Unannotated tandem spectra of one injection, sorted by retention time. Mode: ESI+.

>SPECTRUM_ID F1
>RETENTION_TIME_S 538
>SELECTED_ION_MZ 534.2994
mass/charge|Relative intensity
133.0865|62.88
134.0914|60.02
136.0058|55.71
193.1597|64.28
221.1576|57.16
235.1479|52.86
253.8885|61.42
269.1272|54.31
285.8149|57.16
288.2046|82.87
306.2064|68.59
329.1342|65.73
371.2224|54.31
395.2266|64.28
399.2831|54.31
402.3661|67.13
404.2600|61.42
406.2521|60.02
411.2583|55.71
421.2067|54.31
426.3385|75.75
464.2447|55.71
506.3135|65.73
514.2502|54.31
531.3634|64.28
531.4395|94.29
532.3204|100.00
532.5420|65.73
//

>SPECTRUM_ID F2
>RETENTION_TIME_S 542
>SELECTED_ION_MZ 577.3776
mass/charge|Relative intensity
133.0633|17.17
135.0814|19.09
136.0937|22.15
158.9608|18.71
159.0687|21.38
161.0588|35.50
161.0824|17.94
165.0919|91.99
176.1078|100.00
177.1084|32.45
178.1259|17.56
179.0778|22.53
189.1215|19.85
207.1009|52.30
209.1037|18.32
237.1684|19.46
250.1445|75.21
305.1688|23.28
311.1058|17.56
318.9342|22.15
431.3476|21.38
479.2465|21.00
503.3847|37.41
504.3893|39.31
510.1699|17.56
538.3975|19.85
575.3786|28.62
575.4244|25.57
//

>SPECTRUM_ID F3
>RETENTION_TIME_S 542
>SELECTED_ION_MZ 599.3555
mass/charge|Relative intensity
137.0842|47.32
150.0910|48.38
219.1322|53.77
221.1779|89.21
234.1806|55.92
239.0780|51.62
249.2054|47.32
250.1328|46.23
263.2129|43.02
264.1530|44.08
276.2219|49.47
283.1567|60.23
297.0457|51.62
320.2502|59.13
323.2014|48.38
345.2029|60.23
358.1977|69.89
362.2153|49.47
466.2908|54.83
473.2982|53.77
495.3509|54.83
501.3467|45.17
503.8042|46.23
525.3506|48.38
533.2442|47.32
576.8217|47.32
596.3922|100.00
597.4199|53.77
//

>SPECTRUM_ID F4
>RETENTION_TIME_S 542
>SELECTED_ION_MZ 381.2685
mass/charge|Relative intensity
122.0960|66.69
123.1194|73.65
130.0898|58.33
141.9556|76.39
153.1626|75.02
159.1264|90.26
161.1304|65.28
162.1422|80.56
163.1139|58.33
169.0027|62.53
171.1146|72.23
184.8855|59.74
185.8932|59.74
187.1594|65.28
203.1823|68.07
221.2223|68.07
223.0222|70.86
239.1641|77.81
242.8984|69.44
243.9465|61.12
244.1589|58.33
257.2371|66.69
273.2590|62.53
306.2541|63.91
325.2254|84.72
338.2189|70.86
339.1892|100.00
379.3036|63.91
//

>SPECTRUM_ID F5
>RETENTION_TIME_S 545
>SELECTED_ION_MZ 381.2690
mass/charge|Relative intensity
109.1016|100.00
110.1050|29.69
123.1112|27.75
127.1070|35.48
147.1155|58.07
149.1294|45.17
151.1494|45.17
161.1298|46.44
165.1623|28.38
171.0003|27.75
176.9358|29.03
187.1487|39.36
195.1277|41.30
198.1043|28.38
217.1988|28.38
219.2561|32.91
236.1402|32.91
244.9370|29.69
246.1653|36.14
269.1662|30.32
269.2870|30.32
295.1938|49.68
301.2860|31.61
303.2017|29.03
306.2753|54.83
364.2822|29.03
378.4288|31.61
379.2821|83.23
//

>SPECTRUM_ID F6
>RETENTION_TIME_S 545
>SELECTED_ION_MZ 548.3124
mass/charge|Relative intensity
94.0294|70.68
123.1195|60.02
131.0834|65.33
155.0818|74.66
163.1471|61.34
182.1098|66.65
191.1821|73.33
193.0959|72.00
210.1178|62.67
213.1307|61.34
235.1538|75.98
284.8468|62.67
285.1860|64.00
292.1842|90.67
317.2030|62.67
328.1961|58.69
361.2696|58.69
365.2625|58.69
379.9203|66.65
401.0299|86.69
402.2939|61.34
406.2542|64.00
479.3341|74.66
486.3507|60.02
527.3986|61.34
532.3441|100.00
545.3300|60.02
546.4080|65.33
//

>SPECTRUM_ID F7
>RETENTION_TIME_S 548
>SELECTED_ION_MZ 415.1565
mass/charge|Relative intensity
78.9741|19.48
105.0662|33.33
105.9470|16.85
130.1628|16.11
149.0247|16.85
159.1219|18.73
161.1392|18.73
171.1333|17.22
172.1111|30.71
173.1324|16.85
175.1043|19.10
209.1878|17.22
237.2334|22.10
243.0759|19.10
243.2031|17.22
245.0620|17.98
251.0563|19.48
291.9696|20.97
329.3078|18.35
341.2636|16.85
350.3164|19.10
352.2778|16.48
358.3133|34.08
371.1591|25.84
395.3320|37.09
396.3379|25.48
413.2629|71.54
413.3391|100.00
//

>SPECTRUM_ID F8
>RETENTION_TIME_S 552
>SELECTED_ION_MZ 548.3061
mass/charge|Relative intensity
102.0915|59.30
185.1021|38.97
193.0876|37.30
207.0949|41.52
207.1321|35.60
215.1278|36.45
222.1556|38.97
226.9525|36.45
251.1220|38.97
253.1406|46.60
277.1629|47.45
290.2037|36.45
291.2148|38.12
305.1552|38.12
338.2668|55.07
364.7683|38.12
365.2421|57.65
381.3059|36.45
440.3402|36.45
466.3600|38.12
477.4150|42.38
479.3495|38.12
524.6470|42.38
530.3295|67.80
537.7796|38.97
545.4214|100.00
545.4306|77.13
546.3863|35.60
//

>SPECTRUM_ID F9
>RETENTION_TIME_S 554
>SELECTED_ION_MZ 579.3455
mass/charge|Relative intensity
173.1114|85.71
197.0862|79.35
221.0833|65.06
237.2206|72.98
238.2543|74.59
249.0799|69.82
296.0625|65.06
331.1653|69.82
338.9000|77.74
345.2954|72.98
351.1986|76.19
354.2064|77.74
372.1732|93.63
379.9084|85.71
405.2440|79.35
420.9367|72.98
431.8603|65.06
445.1290|65.06
448.8516|66.67
466.8539|69.82
481.2566|69.82
502.3898|69.82
508.4459|65.06
529.3556|77.74
535.2586|66.67
565.4868|68.22
576.4267|74.59
577.3824|100.00
//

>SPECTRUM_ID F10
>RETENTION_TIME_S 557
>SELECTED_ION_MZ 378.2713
mass/charge|Relative intensity
114.0474|64.29
115.0546|62.50
150.0552|98.21
156.1510|80.36
174.9350|82.14
183.1794|80.36
226.2181|71.43
226.9505|58.93
247.0831|94.64
247.2364|78.57
253.1082|66.07
259.2283|100.00
265.2562|69.64
313.0980|75.00
320.2032|75.00
320.2596|73.21
321.2686|80.36
334.2818|96.43
339.1958|64.29
343.2826|87.50
359.2180|75.00
376.2502|82.14
//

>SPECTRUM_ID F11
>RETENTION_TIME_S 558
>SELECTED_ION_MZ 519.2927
mass/charge|Relative intensity
99.0437|100.00
121.1032|50.48
133.1042|59.22
147.1145|52.41
149.1363|44.65
156.0890|46.58
169.1292|51.46
189.1671|57.26
201.1679|46.58
239.1822|43.67
269.1368|82.52
269.2242|58.26
274.2252|56.30
279.2163|51.46
297.1377|66.00
297.2236|47.56
299.2232|82.52
300.9671|50.48
315.2273|53.39
316.2287|43.67
336.2163|46.58
410.3537|44.65
417.2418|57.26
441.2915|51.46
455.2804|47.56
481.3517|43.67
484.3157|49.50
485.3058|44.65
//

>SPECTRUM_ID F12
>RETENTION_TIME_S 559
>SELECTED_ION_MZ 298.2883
mass/charge|Relative intensity
111.0126|5.51
154.9997|6.34
173.0142|6.75
184.8906|5.10
191.1073|4.82
218.9140|4.82
233.1044|4.82
240.1462|5.23
256.2607|100.00
256.3080|8.68
257.2635|32.91
261.1508|5.51
273.2281|5.37
//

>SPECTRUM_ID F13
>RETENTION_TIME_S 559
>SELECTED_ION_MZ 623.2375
mass/charge|Relative intensity
135.0048|25.71
189.0446|19.28
209.1206|18.88
289.1772|25.31
345.2466|20.48
368.1533|25.31
399.0393|20.48
407.2262|24.51
420.8869|19.28
421.2296|18.48
472.2722|19.68
486.1932|33.74
499.2068|31.34
504.2380|33.34
507.2299|19.68
515.2342|28.92
516.2130|19.28
545.2608|100.00
546.2631|42.20
547.2609|40.56
548.8989|18.88
559.2407|18.88
566.2734|28.92
573.2447|84.76
595.2764|23.70
605.2756|44.20
606.2774|26.91
621.4283|24.11
//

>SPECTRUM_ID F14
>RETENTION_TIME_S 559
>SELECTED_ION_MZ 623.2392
mass/charge|Relative intensity
207.1317|14.84
299.2096|12.44
420.8825|13.16
442.9359|14.35
473.2401|16.75
475.2281|18.91
476.2482|17.47
486.2043|13.40
499.2045|20.82
500.2112|15.56
503.2423|14.11
504.2435|22.74
508.2838|19.62
514.2338|18.67
521.2559|16.99
535.2682|14.11
536.2714|12.44
545.2519|100.00
545.5344|12.44
546.2578|69.65
547.2600|17.70
565.2754|13.40
573.2454|49.76
574.2458|30.15
591.2560|13.64
605.2706|67.24
606.2787|19.39
621.4506|16.27
//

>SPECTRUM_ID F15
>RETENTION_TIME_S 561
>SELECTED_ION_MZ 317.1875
mass/charge|Relative intensity
107.0860|14.11
115.0375|13.80
123.0794|29.14
139.0370|14.11
145.0992|12.27
151.0863|12.58
153.0602|31.89
165.0887|12.27
166.0692|13.50
171.1142|12.88
179.0667|12.58
183.0878|18.40
197.0885|17.17
203.1762|15.02
215.1068|16.86
232.9828|12.27
239.1697|13.50
243.0560|15.02
263.1703|18.71
273.2247|16.56
275.1882|13.50
285.0138|14.73
287.1169|15.94
299.2333|13.19
304.7234|18.40
315.1082|16.86
315.1528|19.93
315.2242|100.00
//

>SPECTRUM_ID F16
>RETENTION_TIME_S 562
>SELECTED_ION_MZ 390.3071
mass/charge|Relative intensity
103.0543|13.88
107.0901|13.88
133.0836|11.90
135.0798|100.00
136.0794|49.87
149.0220|25.50
152.1062|69.98
153.1105|25.22
164.0830|15.59
197.1415|13.31
208.0630|13.60
219.1227|12.75
221.2158|9.92
239.2403|13.31
317.2266|11.05
320.8834|14.17
366.0601|11.05
388.2712|8.50
388.3900|11.90
//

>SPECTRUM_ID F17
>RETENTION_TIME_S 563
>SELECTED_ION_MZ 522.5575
mass/charge|Relative intensity
136.1096|72.86
153.0932|58.56
166.1537|69.99
177.0543|54.28
180.0663|61.43
215.1299|92.85
240.2600|57.15
249.1795|68.58
254.2837|68.58
272.3176|60.01
278.2427|51.41
291.2137|61.43
334.3143|88.53
340.1893|57.15
352.0816|61.43
358.2833|71.44
379.2909|58.56
385.1681|55.70
455.2597|100.00
456.7923|54.28
464.5206|54.28
483.4048|88.53
487.3497|55.70
504.3790|54.28
519.2362|64.30
519.2861|62.84
520.3112|61.43
520.5649|51.41
//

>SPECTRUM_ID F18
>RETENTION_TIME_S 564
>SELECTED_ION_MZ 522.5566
mass/charge|Relative intensity
121.0310|36.88
173.1609|41.73
184.8881|35.92
191.0607|37.86
231.1948|47.55
267.1328|36.88
270.3159|62.12
288.9203|44.65
289.1030|59.22
299.2130|37.86
301.2228|58.24
315.2177|48.53
320.8626|34.94
385.2431|35.92
408.1604|39.80
424.8393|55.31
451.3033|52.41
456.2917|44.65
467.5285|34.94
483.3474|40.76
489.3098|100.00
491.3292|35.92
496.4271|40.76
499.0281|34.94
503.3083|42.69
519.5637|67.96
520.3123|35.92
520.4348|40.76
//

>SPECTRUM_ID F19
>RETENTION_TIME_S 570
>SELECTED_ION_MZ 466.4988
mass/charge|Relative intensity
82.9785|69.88
107.0738|45.81
108.0767|44.58
154.1218|45.81
157.0700|69.88
186.1780|43.38
196.1097|44.58
242.2754|45.81
243.2852|57.85
260.9485|56.65
295.2343|47.00
315.1471|43.38
316.1970|42.19
327.9397|51.81
335.3234|43.38
372.9561|54.23
385.7079|45.81
389.8372|43.38
419.9938|67.50
425.2372|55.42
462.1240|53.04
463.2985|51.81
463.7772|43.38
464.2750|100.00
464.3723|28.92
464.4407|44.58
//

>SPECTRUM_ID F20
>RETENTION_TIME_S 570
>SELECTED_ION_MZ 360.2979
mass/charge|Relative intensity
92.0813|20.23
105.0698|100.00
119.0822|25.28
121.0989|28.10
122.0927|20.79
147.8225|22.48
158.9659|23.61
158.9908|23.04
214.0695|19.66
214.9904|32.04
226.9497|18.54
227.9573|25.28
232.9801|21.91
240.1865|22.48
249.9281|24.73
256.2678|26.41
257.2720|33.72
282.2800|22.48
285.2818|33.72
303.2774|21.91
311.0985|24.16
318.2120|32.58
341.3013|20.23
358.1598|25.85
358.2690|23.61
//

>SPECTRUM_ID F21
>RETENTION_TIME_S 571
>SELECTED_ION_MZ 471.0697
mass/charge|Relative intensity
116.0547|28.12
128.1446|28.12
147.1169|11.44
172.1147|100.00
180.9219|15.69
196.1144|29.41
197.1194|12.75
205.1606|17.98
235.2509|12.42
268.0211|13.73
270.0197|14.06
286.0334|26.47
287.0362|17.32
288.0270|12.75
296.0312|13.73
385.2780|15.69
387.2565|12.75
395.1538|13.73
410.2207|12.09
426.8590|12.42
429.2752|12.75
436.7645|14.38
450.4835|13.08
468.3761|20.27
469.2898|20.92
469.3380|25.16
469.3844|12.09
469.5447|19.62
//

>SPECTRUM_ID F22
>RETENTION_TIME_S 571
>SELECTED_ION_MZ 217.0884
mass/charge|Relative intensity
214.9377|97.39
215.0923|100.00
215.1286|97.39
//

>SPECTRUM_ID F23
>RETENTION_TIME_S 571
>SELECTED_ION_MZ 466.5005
mass/charge|Relative intensity
108.1076|68.30
124.0504|76.66
135.0765|75.00
154.1241|89.99
172.1152|79.98
185.0530|79.98
191.1128|100.00
196.1151|100.00
214.2615|68.30
225.2408|81.63
243.2951|98.28
264.2723|89.99
317.2094|61.64
338.1014|63.33
396.2385|64.99
397.2451|78.32
421.3687|58.32
425.3271|61.64
426.2878|81.63
427.3606|69.96
447.3894|61.64
449.3905|66.65
451.1763|59.98
463.2781|94.96
463.3871|76.66
463.7739|54.98
464.2689|73.34
464.3055|50.00
//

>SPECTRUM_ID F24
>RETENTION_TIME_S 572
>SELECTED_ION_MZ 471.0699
mass/charge|Relative intensity
116.0533|30.28
128.1437|7.61
132.9877|6.87
172.1161|100.00
173.1211|16.81
196.1198|8.19
200.9493|6.58
226.9555|11.11
245.9717|6.73
264.9330|6.73
265.9593|11.85
268.0228|19.44
270.9739|14.48
286.0304|15.65
288.0257|7.02
309.2313|8.78
321.1981|7.31
333.2286|6.58
374.2717|8.33
395.1678|8.78
395.2102|6.58
422.8246|6.44
467.5356|7.02
468.2853|8.78
468.5359|8.04
469.2910|23.69
469.3742|7.02
469.5360|8.78
//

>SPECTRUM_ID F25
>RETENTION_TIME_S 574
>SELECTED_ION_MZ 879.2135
mass/charge|Relative intensity
172.1149|12.06
471.1048|100.00
472.1061|28.30
473.1025|58.74
474.1042|11.65
475.0989|6.13
//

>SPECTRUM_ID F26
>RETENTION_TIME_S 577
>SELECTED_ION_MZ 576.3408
mass/charge|Relative intensity
149.1439|70.64
158.9659|51.98
195.1331|70.64
209.0750|67.99
226.9464|58.64
234.9065|51.98
237.2174|62.64
239.1365|58.64
264.9232|54.64
270.0840|54.64
285.2463|75.99
293.0542|54.64
371.1677|57.33
413.2694|69.29
441.3049|55.98
448.2911|62.64
449.2352|58.64
483.3451|55.98
520.0405|63.99
549.2901|66.64
562.3071|57.33
565.4062|71.99
565.8841|83.99
573.3676|61.33
573.4500|100.00
573.5057|59.98
574.2396|57.33
574.4055|71.99
//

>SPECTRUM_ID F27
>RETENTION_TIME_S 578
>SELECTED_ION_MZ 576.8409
mass/charge|Relative intensity
163.1188|65.90
175.0352|49.43
188.1049|63.53
232.1335|55.30
253.2890|44.70
282.2432|45.90
303.0694|47.07
340.1973|49.43
379.2645|61.20
385.1604|54.13
412.2099|48.23
419.3375|54.13
439.3088|47.07
444.8640|44.70
445.2628|52.97
451.2694|47.07
511.3654|45.90
529.3777|61.20
541.3463|47.07
555.1911|52.97
561.2786|52.97
565.9071|65.90
573.3954|74.13
573.9025|49.43
574.3896|54.13
574.4391|100.00
574.5489|47.07
574.9257|68.23
//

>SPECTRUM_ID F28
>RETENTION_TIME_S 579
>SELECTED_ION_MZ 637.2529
mass/charge|Relative intensity
158.9606|20.45
226.9519|50.67
362.9287|21.82
430.9134|26.59
472.2164|17.28
476.2184|18.86
477.2253|24.08
485.2312|22.05
503.2373|32.26
531.2427|35.89
535.2677|28.40
545.0278|16.81
545.2576|100.00
546.2526|73.65
547.2612|33.42
559.2234|32.72
559.2691|73.18
565.2762|21.13
573.2495|43.16
574.2488|18.18
587.2618|18.86
619.2871|61.14
620.2892|60.67
620.3594|16.81
621.3036|29.09
634.3899|28.18
635.3861|25.90
635.4062|32.05
//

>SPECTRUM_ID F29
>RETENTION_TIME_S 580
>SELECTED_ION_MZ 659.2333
mass/charge|Relative intensity
129.0750|30.60
156.9852|34.71
246.9458|35.89
252.8750|37.06
259.1613|25.89
266.9669|30.02
289.1401|29.43
290.2135|28.84
301.1018|31.78
302.1972|33.54
339.1852|31.78
341.2034|27.07
369.1581|27.07
389.8174|25.89
451.9712|26.48
517.2307|26.48
521.1838|39.41
526.1917|34.12
537.2250|39.41
569.2405|42.37
585.2365|90.02
586.2463|100.00
592.8109|26.48
610.2622|26.48
613.2449|31.19
655.4052|65.31
656.3672|50.00
657.3762|60.03
//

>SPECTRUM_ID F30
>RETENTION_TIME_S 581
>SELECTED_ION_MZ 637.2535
mass/charge|Relative intensity
362.9249|7.53
430.9124|9.61
473.2293|15.97
476.2136|9.85
477.2244|8.02
486.2062|9.97
486.2407|12.55
503.2444|15.85
504.2361|13.84
513.2291|7.71
515.2371|9.61
535.2679|14.75
545.2518|100.00
546.2565|33.85
547.2601|12.18
549.2811|8.94
559.2690|55.57
560.2717|18.68
561.2774|7.28
562.2517|12.12
564.2728|10.53
565.2769|17.74
573.2458|42.86
574.2511|19.40
587.2623|10.41
588.2673|8.51
619.2879|65.25
620.2914|29.26
//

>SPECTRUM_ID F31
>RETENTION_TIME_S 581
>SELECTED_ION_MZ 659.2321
mass/charge|Relative intensity
121.0617|25.40
176.1134|25.40
221.0535|32.98
226.9431|58.91
240.1711|26.49
270.9770|25.40
364.1486|28.65
456.8783|28.10
509.1902|40.54
537.2221|39.99
551.2510|38.37
569.2485|39.99
584.2738|38.37
585.2438|100.00
586.2532|73.51
588.2721|33.53
599.2603|29.18
600.2648|31.90
603.2935|31.90
613.2385|43.80
614.2416|39.47
628.2607|26.49
629.2512|30.81
629.9302|27.57
641.2714|34.04
642.2753|48.64
655.4138|38.92
657.3710|30.81
//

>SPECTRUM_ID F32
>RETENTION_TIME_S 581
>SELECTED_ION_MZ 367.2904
mass/charge|Relative intensity
130.9989|70.39
170.1606|72.24
207.1346|68.54
215.9891|68.54
230.0045|66.68
235.0892|68.54
324.1210|74.10
328.3072|74.10
330.8898|68.54
339.2549|100.00
365.1393|61.12
//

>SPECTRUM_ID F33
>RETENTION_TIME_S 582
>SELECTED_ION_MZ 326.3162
mass/charge|Relative intensity
130.1191|31.89
143.0898|32.62
174.9878|41.33
240.1772|31.17
256.2606|100.00
257.2721|64.51
269.1787|34.80
270.1850|33.34
296.9597|27.54
309.3131|26.09
323.2154|31.89
324.2367|28.99
//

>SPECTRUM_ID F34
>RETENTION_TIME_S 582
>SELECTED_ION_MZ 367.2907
mass/charge|Relative intensity
73.0904|74.57
163.9943|79.64
184.8855|76.29
189.0121|78.00
190.0666|72.86
207.1090|59.32
226.9493|76.29
233.2202|84.78
267.2436|66.11
269.2508|74.57
318.8738|88.14
321.1231|93.21
326.3458|64.43
328.3977|66.11
331.3463|59.32
338.9951|62.71
341.2222|67.79
350.2632|94.93
358.2956|84.78
364.8137|100.00
365.1025|69.50
365.1346|64.43
365.2938|52.54
//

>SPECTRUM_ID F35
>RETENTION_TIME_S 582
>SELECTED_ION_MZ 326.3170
mass/charge|Relative intensity
102.0975|43.55
116.1007|36.31
120.0809|36.31
172.1807|37.91
210.2157|28.23
231.1225|35.48
256.2234|33.88
256.2629|100.00
256.9978|39.52
285.2758|34.68
324.2144|41.95
324.2431|33.07
//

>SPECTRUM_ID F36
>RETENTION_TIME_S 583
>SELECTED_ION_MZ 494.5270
mass/charge|Relative intensity
179.0698|52.23
184.1072|61.21
213.1131|86.56
214.1512|83.58
214.9293|58.21
220.1967|79.12
226.9493|50.74
323.1943|53.72
352.1834|65.68
356.9036|71.62
364.1679|64.19
425.3975|61.21
434.3693|53.72
448.0720|58.21
448.2573|68.65
451.2648|100.00
455.3491|61.21
456.3175|76.14
456.3600|56.72
488.3750|82.09
491.1268|61.21
491.3608|62.70
492.2959|67.16
492.5564|70.14
//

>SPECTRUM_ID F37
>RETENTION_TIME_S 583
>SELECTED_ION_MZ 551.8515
mass/charge|Relative intensity
134.0866|79.70
173.1588|68.76
177.1104|90.63
213.0753|71.90
221.1424|81.27
226.9496|59.39
254.2146|62.54
259.2065|64.05
314.7413|89.06
319.9121|64.05
336.7679|96.92
339.2552|64.05
352.8969|59.39
409.3152|67.19
418.8696|62.54
419.2320|67.19
465.2389|59.39
473.3285|68.76
482.8333|79.70
493.5592|73.47
506.7917|59.39
518.8387|60.96
538.4252|60.96
543.3814|100.00
548.9371|76.56
549.3401|76.56
549.3908|67.19
549.9012|89.06
//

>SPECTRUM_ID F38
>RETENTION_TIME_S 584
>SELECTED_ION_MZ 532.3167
mass/charge|Relative intensity
131.0900|41.42
186.0911|39.26
207.0630|30.70
221.1303|35.70
226.9472|56.41
243.9442|34.27
247.2585|33.56
248.1415|34.27
249.2554|31.41
277.1458|32.13
327.9396|33.56
391.2289|31.41
402.8000|34.27
441.8143|31.41
454.9878|31.41
474.3067|31.41
498.8057|36.42
521.3809|100.00
521.8664|42.85
522.3656|49.27
529.2836|57.84
529.3137|42.12
529.3824|86.44
529.4137|84.24
529.8199|34.99
529.8629|57.15
530.2881|47.14
530.3792|40.69
//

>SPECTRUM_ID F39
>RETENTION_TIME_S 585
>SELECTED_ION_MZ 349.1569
mass/charge|Relative intensity
131.1375|56.96
143.0905|60.75
150.0705|54.44
160.1323|55.70
163.0752|100.00
165.0783|62.01
170.0253|69.63
226.1041|55.70
229.1357|62.01
252.1497|60.75
281.9117|56.96
296.8287|46.85
307.1869|65.84
311.1433|45.59
326.9560|53.18
331.1894|59.49
346.2671|48.11
346.3078|64.58
347.2158|78.51
347.2896|67.10
//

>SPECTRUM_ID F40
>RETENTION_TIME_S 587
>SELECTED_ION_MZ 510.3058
mass/charge|Relative intensity
118.0899|5.92
133.0884|5.92
172.1126|9.74
188.0994|6.78
210.1174|6.54
232.1244|6.78
305.9126|6.90
306.9017|5.92
336.3222|6.04
357.2678|6.78
442.8771|5.92
450.2640|7.03
455.7901|8.14
471.1003|17.02
471.1072|12.33
473.0979|16.65
478.2708|6.41
489.2057|7.03
495.4078|7.03
499.3483|6.78
499.8663|7.15
506.2896|6.78
507.3240|19.73
507.8637|15.91
508.3205|9.74
508.3819|10.60
508.4079|19.85
508.5797|100.00
//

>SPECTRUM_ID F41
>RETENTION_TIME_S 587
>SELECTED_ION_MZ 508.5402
mass/charge|Relative intensity
126.0885|31.32
135.0026|39.99
135.0789|34.66
149.0927|33.32
166.0881|100.00
188.1048|30.00
210.1202|34.66
226.9580|30.00
232.1789|43.33
258.2844|28.65
267.2725|28.65
269.0644|28.65
270.3208|34.00
345.2098|37.98
354.3369|27.99
373.2088|51.98
373.7132|48.64
393.1595|27.99
437.2369|28.65
465.3807|30.00
465.5301|27.99
471.1027|64.66
475.2820|30.00
485.9635|35.98
505.3141|55.99
506.3905|32.66
506.5447|30.00
508.5388|34.00
//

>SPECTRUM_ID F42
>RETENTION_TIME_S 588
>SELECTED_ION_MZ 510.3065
mass/charge|Relative intensity
133.0842|7.14
133.1003|6.25
144.0805|6.63
151.1211|6.25
163.0786|7.40
175.0883|7.01
188.1059|8.04
210.1179|7.01
240.0976|7.14
253.1028|6.25
276.1570|7.91
288.9290|6.25
343.1733|6.12
358.2660|7.65
421.2760|6.38
438.3805|7.40
467.3334|8.29
469.3381|6.51
471.1114|8.93
472.1057|19.90
489.1674|6.25
499.3539|11.48
506.5685|6.88
507.3200|20.28
507.8676|6.51
508.3263|13.27
508.3688|16.71
508.5810|100.00
//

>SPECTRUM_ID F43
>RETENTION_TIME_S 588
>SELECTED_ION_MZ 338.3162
mass/charge|Relative intensity
98.0654|21.07
121.0663|17.48
172.1835|21.52
177.1715|20.63
209.1155|18.83
239.1614|17.05
256.2637|100.00
257.2704|34.09
291.1233|20.18
297.1661|21.97
305.6978|21.52
336.3268|20.18
//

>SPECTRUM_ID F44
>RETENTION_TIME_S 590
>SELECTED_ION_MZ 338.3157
mass/charge|Relative intensity
64.0140|9.90
65.9191|13.11
102.0896|11.63
186.1812|12.13
198.1493|11.13
235.1967|9.15
255.2884|9.15
256.2671|100.00
257.2652|13.11
295.1735|9.40
319.1871|8.91
324.1648|10.15
336.3165|9.40
//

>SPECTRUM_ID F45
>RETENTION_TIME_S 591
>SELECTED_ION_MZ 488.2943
mass/charge|Relative intensity
150.0979|43.26
150.1321|41.33
200.9455|38.46
232.1249|44.23
251.1030|41.33
254.1419|45.17
273.0677|42.30
289.2184|45.17
298.3126|41.33
319.1406|40.37
375.2039|42.30
385.3726|45.17
408.3340|40.37
409.1867|46.14
420.2350|50.00
441.2884|39.43
449.3409|47.10
468.1317|50.00
473.8354|47.10
477.3336|42.30
477.8368|100.00
485.2192|40.37
485.2697|40.37
485.3677|67.31
485.8090|41.33
486.2409|40.37
486.3072|42.30
486.7806|48.07
//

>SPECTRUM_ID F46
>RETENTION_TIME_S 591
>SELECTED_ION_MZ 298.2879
mass/charge|Relative intensity
109.0969|63.50
197.1953|60.31
214.9178|100.00
219.0647|61.90
239.2351|58.72
265.1728|71.42
269.2673|92.04
283.1803|66.64
296.1790|69.82
//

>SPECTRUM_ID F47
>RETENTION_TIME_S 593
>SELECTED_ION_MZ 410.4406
mass/charge|Relative intensity
106.0614|51.85
165.1607|46.90
169.1502|49.35
187.0634|67.90
188.1079|48.15
199.9539|50.60
203.0633|44.43
205.1980|44.43
215.9894|67.90
218.1203|49.35
253.1373|51.85
261.2574|54.30
319.2933|62.95
342.2411|56.75
352.2944|53.05
371.1589|100.00
371.3062|50.60
375.3271|49.35
377.7051|49.35
407.3012|48.15
408.3394|41.98
//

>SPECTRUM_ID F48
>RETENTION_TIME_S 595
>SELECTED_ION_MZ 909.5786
mass/charge|Relative intensity
137.0914|19.53
158.9625|32.17
188.1189|16.47
217.1015|16.47
220.0700|19.53
226.9520|100.00
240.1032|50.96
253.1406|19.15
288.9310|21.07
298.3160|18.76
318.3166|19.53
388.1153|20.68
405.1441|18.00
452.1684|16.85
483.4110|19.53
486.1598|16.85
494.5635|17.62
499.3090|16.47
518.3969|16.09
524.3737|16.85
566.8864|17.62
567.2768|17.24
603.2457|21.83
706.3503|20.68
757.8483|18.76
770.8292|26.04
869.2745|16.85
877.6063|19.15
//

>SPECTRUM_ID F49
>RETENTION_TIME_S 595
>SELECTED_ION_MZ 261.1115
mass/charge|Relative intensity
86.0364|69.99
187.1104|79.96
257.0934|85.95
259.1131|71.99
259.1551|100.00
259.2704|91.98
//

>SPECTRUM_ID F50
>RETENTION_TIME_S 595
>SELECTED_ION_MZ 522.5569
mass/charge|Relative intensity
150.1197|65.69
163.0580|58.19
184.8870|85.05
199.1415|58.19
204.9842|67.18
209.0749|62.66
210.1147|55.21
225.0441|76.12
241.0971|59.68
254.2843|59.68
270.3122|61.17
300.9571|73.14
351.2841|61.17
378.2580|73.14
388.8638|62.66
392.3752|70.16
395.3206|100.00
439.2007|65.69
441.3464|70.16
455.3107|55.21
457.3592|62.66
464.5095|58.19
504.4205|58.19
516.8059|79.10
518.4717|58.19
519.3569|62.66
519.3984|55.21
520.3171|62.66
//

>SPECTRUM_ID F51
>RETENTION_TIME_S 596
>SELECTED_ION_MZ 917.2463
mass/charge|Relative intensity
167.0187|13.83
168.0264|9.22
173.0458|9.58
175.0906|9.05
212.1469|9.05
226.9495|22.69
240.1011|100.00
241.1077|21.46
257.9586|9.22
262.0843|10.11
263.0984|14.18
274.0908|9.75
340.0948|9.22
355.1578|9.05
362.9273|11.70
378.1148|11.35
440.2270|9.58
452.1563|13.65
486.1481|9.93
488.1464|12.59
535.1628|10.11
536.1653|9.75
579.2535|13.29
725.2431|25.37
726.2277|10.46
727.2517|12.23
746.2262|10.11
915.3151|26.42
//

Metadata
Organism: Cyanobacteria
Instrument: maXis
Preparation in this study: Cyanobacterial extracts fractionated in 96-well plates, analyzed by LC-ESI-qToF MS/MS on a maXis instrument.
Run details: method: LC-ESI-qToF MS/MS, maXis
Title: Cyanobacteria
Repository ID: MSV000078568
